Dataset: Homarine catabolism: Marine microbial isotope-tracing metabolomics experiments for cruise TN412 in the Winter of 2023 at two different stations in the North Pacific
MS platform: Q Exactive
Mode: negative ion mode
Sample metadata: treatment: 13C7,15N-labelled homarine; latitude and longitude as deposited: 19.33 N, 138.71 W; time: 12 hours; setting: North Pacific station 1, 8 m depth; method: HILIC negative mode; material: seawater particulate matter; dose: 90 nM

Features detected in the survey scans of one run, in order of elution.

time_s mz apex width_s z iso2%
976 82.029 1.0e5 6 - -
976 61.036 6.7e4 9 - -
981 214.082 1.0e5 13 - -
981 237.871 7.8e4 14 - -
981 236.870 5.1e4 14 - -
981 162.893 4.9e4 13 - -
982 242.873 5.3e4 13 - -
983 234.872 6.8e4 21 - -
983 221.943 4.1e4 17 - -
984 116.928 5.2e5 20 - -
984 240.871 1.2e5 14 - -
984 238.870 8.6e4 13 - -
984 157.011 4.1e4 32 - -
985 239.871 5.2e4 15 - -
986 61.017 9.2e4 12 - -
988 117.928 7.0e4 13 - -
989 106.040 4.5e5 5 1 -
989 136.051 5.4e4 5 - -
996 61.002 1.5e5 9 - -
1001 61.017 2.6e5 9 - -
1002 148.961 1.2e5 73 - -
1002 87.019 4.2e4 13 - -
1003 61.018 1.2e5 9 - -
1004 132.056 5.8e4 6 - -
1005 310.898 4.9e4 46 - -
1006 61.027 6.4e4 37 - -
1010 61.005 4.8e4 10 - -
1012 106.040 3.6e5 4 - -
1012 107.035 1.3e5 7 - -
1012 61.017 1.1e5 6 - -
1012 61.003 9.7e4 7 - -
1012 61.037 5.3e4 23 - -
1014 156.000 5.9e4 24 - -
1020 106.040 4.7e5 4 - -
1020 107.035 1.7e5 4 - -
1020 61.027 5.7e4 18 - -
1020 120.056 4.3e4 7 - -
1020 93.008 4.0e4 8 - -
1022 212.132 4.0e4 163 - -
1025 92.049 1.1e5 45 - -
1025 158.963 4.2e4 11 - -
1025 255.923 5.3e4 21 - -
1027 194.906 8.8e4 59 - -
1030 258.944 4.4e4 9 - -
1031 141.001 6.4e4 37 - -
1031 118.926 5.1e4 56 - -
1032 136.939 7.9e4 26 - -
1034 169.098 4.1e4 31 - -
1035 94.992 1.0e5 36 - -
1036 61.001 2.9e5 7 - -
1036 99.925 6.9e4 34 - -
1036 156.000 6.3e4 27 - -
1039 114.933 9.1e4 55 - -
1040 129.055 4.3e4 69 - -
1040 117.928 1.8e5 57 - -
1040 107.035 7.2e4 8 - -
1040 68.013 5.3e4 21 - -
1040 132.056 4.8e4 6 - -
1042 312.897 4.3e4 16 - -
1043 61.027 5.7e4 23 - -
1043 151.039 4.8e4 28 - -
1044 61.036 7.1e4 30 - -
1046 106.040 2.2e5 5 - -
1046 141.001 7.4e4 48 - -
1048 256.923 4.7e4 21 - -
1051 209.009 3.4e5 10 1 -
1051 61.002 2.3e5 9 - -
1052 165.019 1.6e5 11 - -
1053 255.424 4.4e4 8 - -
1054 233.934 5.4e4 7 - -
1054 254.924 4.4e4 14 - -
1055 244.925 4.5e4 16 - -
1056 310.898 5.2e4 22 - -
1056 312.398 4.3e4 34 - -
1057 61.017 1.7e5 6 - -
1057 140.965 1.2e5 122 - -
1058 106.040 2.3e5 8 - -
1058 107.035 6.1e4 12 - -
1058 132.056 5.5e4 5 - -
1059 230.955 4.4e4 4 - -
1063 220.938 4.3e4 44 - -
1063 89.023 4.1e4 13 - -
1064 61.036 5.9e4 23 - -
1064 221.439 4.4e4 45 - -
1065 114.933 1.5e5 15 - -
1066 99.925 1.2e5 13 - -
1067 117.928 4.0e5 13 1 -
1067 194.906 1.7e5 15 - -
1067 118.926 9.6e4 14 - -
1068 134.894 4.5e4 11 - -
1068 169.098 4.1e4 7 - -
1068 254.425 5.0e4 41 - -
1068 102.055 4.2e4 43 - -
1069 61.027 6.3e4 14 - -
1072 312.897 4.9e4 40 - -
1076 129.055 4.1e4 44 - -
1078 180.958 4.1e4 79 - -
1080 61.017 2.2e5 4 - -
1081 106.040 3.1e5 7 - -
1081 91.029 1.0e5 25 - -
1081 92.024 4.5e4 26 - -
1081 158.963 4.3e4 32 - -
1082 258.944 4.3e4 23 - -
1084 106.040 2.5e5 4 - -
1085 214.081 1.0e5 21 - -
1085 61.004 7.2e4 42 - -
1085 156.000 4.7e4 7 - -
1087 61.001 2.7e5 14 - -
1087 71.013 4.2e4 12 - -
1088 61.027 6.8e4 25 - -
1088 221.937 4.4e4 33 - -
1091 90.970 4.5e5 169 - -
1091 220.938 5.9e4 32 - -
1091 242.933 4.3e4 48 - -
1092 146.024 4.2e4 20 - -
1093 237.124 4.1e4 14 - -
1094 174.974 4.1e4 28 - -
1097 90.970 4.0e5 7 - -
1097 61.006 5.6e4 7 - -
1099 106.040 3.7e5 5 - -
1101 310.898 6.1e4 27 - -
1101 337.906 4.1e4 77 - -
1104 61.027 6.4e4 32 - -
1104 187.958 5.2e4 36 - -
1104 288.958 4.2e4 109 - -
1107 71.013 4.0e4 23 - -
1110 61.036 7.0e4 25 - -
1110 114.933 5.2e4 55 - -
1111 256.923 5.5e4 46 - -
1113 135.944 4.7e5 63 - -
1113 90.970 4.2e5 15 - -
1113 214.080 1.1e5 86 - -
1114 61.017 8.1e4 11 - -
1114 254.425 4.6e4 28 - -
1117 141.001 8.4e4 31 - -
1117 311.398 6.6e4 74 - -
1117 257.948 4.7e4 27 - -
1118 109.941 4.3e4 61 - -
1119 109.040 1.9e5 6 - -
1119 92.024 7.8e4 6 - -
1119 148.051 5.2e4 8 - -
1121 61.001 3.4e5 35 - -
1122 184.938 8.0e4 30 - -
1123 137.940 1.8e5 63 - -
1127 198.956 7.3e4 112 - -
1129 300.924 4.2e4 39 - -
1131 214.082 1.3e5 15 - -
1131 230.967 4.8e4 64 - -
1131 254.924 4.7e4 40 - -
1134 90.009 5.5e4 8 - -
1134 174.974 4.9e4 29 - -
1135 238.949 4.2e4 70 - -
1135 221.943 4.2e4 26 - -
1136 123.055 4.5e4 19 - -
1137 61.017 2.4e5 10 - -
1138 107.024 4.6e4 7 - -
1138 171.138 4.3e4 25 - -
1138 133.051 4.2e4 7 - -
1138 90.970 4.4e5 48 - -
1138 107.035 2.0e5 7 - -
1138 132.056 1.4e5 10 - -
1138 120.056 9.1e4 17 - -
1138 136.051 6.8e4 15 - -
1138 121.051 6.1e4 6 - -
1138 130.040 6.0e4 11 - -
1138 131.035 5.8e4 12 - -
1138 159.067 5.0e4 9 - -
1138 107.043 4.4e4 19 - -
1138 118.040 4.4e4 22 - -
1139 61.017 1.3e5 16 - -
1139 141.001 9.3e4 12 - -
1139 230.955 4.5e4 138 - -
1143 93.008 4.1e4 35 - -
1147 226.917 4.5e4 7 - -
1147 240.896 4.5e4 6 - -
1148 225.918 6.0e4 16 - -
1149 260.861 1.0e5 13 - -
1149 92.024 8.2e4 7 - -
1149 122.035 5.5e4 23 - -
1149 150.066 4.0e4 11 - -
1150 78.958 1.9e5 12 - -
1150 167.927 8.8e4 10 - -
1150 146.024 4.3e4 60 - -
1151 158.925 4.8e5 12 - -
1151 138.931 2.5e5 9 - -
1151 318.852 8.9e4 10 - -
1151 300.854 8.4e4 8 - -
1151 196.922 6.9e4 12 - -
1151 197.423 4.6e4 6 - -
1151 278.872 4.4e4 8 - -
1151 61.001 1.5e5 7 - -
1151 245.908 4.2e4 4 - -
1155 61.027 7.0e4 59 - -
1157 107.035 1.8e5 4 - -
1157 132.056 1.2e5 4 - -
1157 145.051 7.0e4 10 - -
1157 148.051 6.8e4 6 - -
1157 122.035 6.7e4 5 - -
1157 130.040 4.6e4 7 - -
1157 131.035 4.5e4 9 - -
